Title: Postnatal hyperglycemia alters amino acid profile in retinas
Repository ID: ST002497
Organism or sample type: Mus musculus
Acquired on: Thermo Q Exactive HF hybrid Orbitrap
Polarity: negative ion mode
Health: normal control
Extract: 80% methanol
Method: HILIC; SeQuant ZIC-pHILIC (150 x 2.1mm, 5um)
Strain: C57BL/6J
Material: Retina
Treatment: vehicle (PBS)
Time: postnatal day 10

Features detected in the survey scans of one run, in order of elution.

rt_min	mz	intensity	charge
10.45	166.956	4.0e4	-
10.45	239.114	3.7e4	1
10.45	134.972	3.6e4	-
10.45	174.954	3.1e4	-
10.45	156.942	3.0e4	-
10.45	222.914	1.9e4	-
10.45	290.944	1.8e4	-
10.45	156.954	1.7e4	-
10.45	234.932	1.5e4	-
10.45	334.896	1.3e4	-
10.45	328.963	1.2e4	-
10.48	112.987	1.0e5	1
10.48	347.025	4.4e4	-
10.48	93.018	3.1e4	-
10.48	132.055	2.7e4	-
10.48	154.026	2.0e4	-
10.48	91.029	1.7e4	-
10.48	211.083	1.4e4	-
10.48	204.912	1.2e4	-
10.48	130.013	1.2e4	-
10.48	206.949	1.2e4	-
10.48	344.109	1.2e4	-
10.50	90.970	1.1e5	-
10.50	107.035	1.0e5	-
10.50	236.004	5.9e4	-
10.50	117.927	5.1e4	-
10.50	239.077	4.8e4	-
10.50	94.996	3.5e4	-
10.50	302.072	3.1e4	-
10.50	195.905	3.0e4	-
10.50	320.092	2.8e4	-
10.50	235.953	2.2e4	-
10.50	308.955	2.1e4	-
10.50	145.051	1.8e4	-
10.50	194.990	1.7e4	-
10.50	217.032	1.6e4	-
10.50	253.031	1.4e4	-
10.50	369.016	1.2e4	-
10.50	153.016	1.2e4	-
10.50	140.977	1.2e4	-
10.52	195.099	2.4e4	-
10.52	172.072	2.2e4	-
10.52	195.002	2.1e4	-
10.55	430.012	1.2e4	-
10.58	390.019	7.4e4	1
10.58	189.087	6.9e4	-
10.58	93.018	3.4e4	-
10.58	282.065	2.5e4	-
10.58	256.049	2.2e4	-
10.58	405.124	1.5e4	-
10.58	353.072	1.4e4	-
10.58	395.012	1.4e4	-
10.58	435.135	1.4e4	-
10.58	377.001	1.4e4	-
10.58	177.039	1.1e4	-
10.60	357.067	1.1e5	1
10.60	134.046	9.8e4	-
10.60	299.024	2.0e4	-
10.60	272.883	2.0e4	-
10.60	737.083	2.0e4	-
10.60	365.001	1.3e4	-
10.60	192.910	1.3e4	-
10.60	375.114	1.2e4	-
10.63	346.991	1.6e4	-
10.65	445.981	1.0e5	1
10.65	382.550	9.0e4	-
10.65	715.101	8.9e4	1
10.65	346.170	8.0e4	1
10.65	520.021	4.1e4	-
10.65	93.018	3.9e4	-
10.65	512.103	3.4e4	-
10.65	161.008	3.2e4	-
10.65	254.697	3.2e4	-
10.65	94.996	3.1e4	-
10.65	542.114	2.8e4	-
10.65	444.032	2.2e4	-
10.65	528.092	1.4e4	-
10.65	96.959	1.4e4	-
10.65	278.981	1.4e4	-
10.65	126.055	1.3e4	-
10.68	212.833	7.1e4	-
10.68	536.067	6.1e4	1
10.68	383.046	6.0e4	1
10.68	381.031	5.7e4	1
10.68	170.996	4.5e4	-
10.68	766.108	3.0e4	1
10.68	353.089	3.0e4	-
10.68	141.016	1.9e4	-
10.68	269.014	1.8e4	-
10.68	199.006	1.6e4	-
10.68	274.981	1.5e4	-
10.68	183.024	1.2e4	-
10.68	616.060	1.2e4	-
10.68	379.015	1.1e4	-
10.70	345.941	7.1e4	-
10.70	586.140	6.0e4	1
10.70	502.010	3.6e4	-
10.70	548.101	2.8e4	-
10.70	300.039	2.6e4	-
10.70	753.086	2.5e4	-
10.70	556.093	2.2e4	-
10.70	383.100	1.7e4	-
10.70	91.039	1.7e4	-
10.70	537.099	1.5e4	-
10.70	345.103	1.4e4	-
10.70	303.044	1.1e4	-
10.72	117.018	7.0e4	-
10.72	206.030	6.5e4	-
10.72	401.057	5.1e4	1
10.72	299.037	2.8e4	-
10.72	232.082	2.0e4	-
10.72	487.096	1.5e4	-
10.72	846.169	1.3e4	-
10.72	272.044	1.2e4	-
10.72	229.130	1.2e4	-
10.74	119.034	5.2e4	-
10.74	168.042	2.7e4	-
10.74	520.072	2.5e4	-
10.74	217.118	1.2e4	-
10.77	603.159	9.2e4	1
10.77	242.051	9.2e4	-
10.77	211.000	8.6e4	-
10.77	499.107	6.3e4	-
10.77	298.035	4.0e4	-
10.77	202.071	3.4e4	-
10.77	427.126	1.5e4	-
10.77	372.052	1.2e4	-
10.77	158.042	1.2e4	-
10.80	101.023	1.1e5	-
10.80	131.034	4.0e4	-
10.80	501.125	2.2e4	-
10.80	118.072	1.9e4	-
10.80	309.109	1.4e4	-
10.82	192.022	4.0e4	-
10.82	310.114	3.5e4	-
10.82	231.098	3.5e4	-
10.85	139.983	9.4e4	-
10.85	181.028	8.7e4	-
10.85	294.028	7.8e4	-
10.85	477.125	6.7e4	1
10.85	303.124	6.4e4	-
10.85	218.066	5.8e4	-
10.85	367.105	4.6e4	1
10.85	357.046	4.1e4	-
10.85	608.195	3.7e4	-
10.85	165.057	2.6e4	-
10.85	122.057	2.0e4	-
10.85	309.093	2.0e4	-
10.85	173.044	1.9e4	-
10.85	271.102	1.8e4	-
10.85	366.108	1.2e4	-
10.87	131.058	8.9e4	-
10.87	292.067	8.3e4	1
10.87	226.048	7.0e4	-
10.87	315.088	6.0e4	-
10.87	274.177	3.5e4	-
10.87	162.069	3.1e4	-
10.87	175.059	2.3e4	-
10.87	297.077	2.1e4	-
10.87	307.067	2.1e4	-
10.87	208.985	1.4e4	-
10.87	317.111	1.3e4	-
10.89	107.035	7.2e4	-
10.89	309.131	2.9e4	-
10.89	167.010	1.9e4	-
10.89	137.034	1.8e4	-
10.89	91.029	1.2e4	-
10.91	96.976	8.7e4	-
10.91	142.997	8.4e4	-
10.91	241.071	6.0e4	-
10.91	214.044	5.6e4	-
10.91	125.000	5.1e4	-
10.91	337.090	4.3e4	-
10.91	162.069	4.0e4	-
10.91	343.136	3.8e4	-
10.91	155.058	3.5e4	-
10.91	355.100	3.3e4	-
10.91	192.987	3.2e4	-
10.91	304.078	3.1e4	-
10.91	93.045	3.0e4	-
10.91	88.084	3.0e4	-
10.91	152.995	2.6e4	-
10.91	242.079	2.5e4	-
10.91	411.165	2.5e4	-
10.91	130.142	2.1e4	-
10.91	341.149	2.1e4	-
10.91	162.075	2.0e4	-
10.91	540.216	1.8e4	-
10.91	302.100	1.3e4	-
10.94	78.958	5.2e4	-
10.94	94.962	3.4e4	-
10.94	307.113	3.1e4	-
10.94	518.234	2.9e4	-
10.94	131.045	2.8e4	-
10.94	523.270	2.6e4	-
10.94	654.340	2.5e4	-
10.94	664.107	2.5e4	-
10.94	311.128	2.4e4	-
10.94	649.304	2.2e4	-
10.94	91.039	1.9e4	-
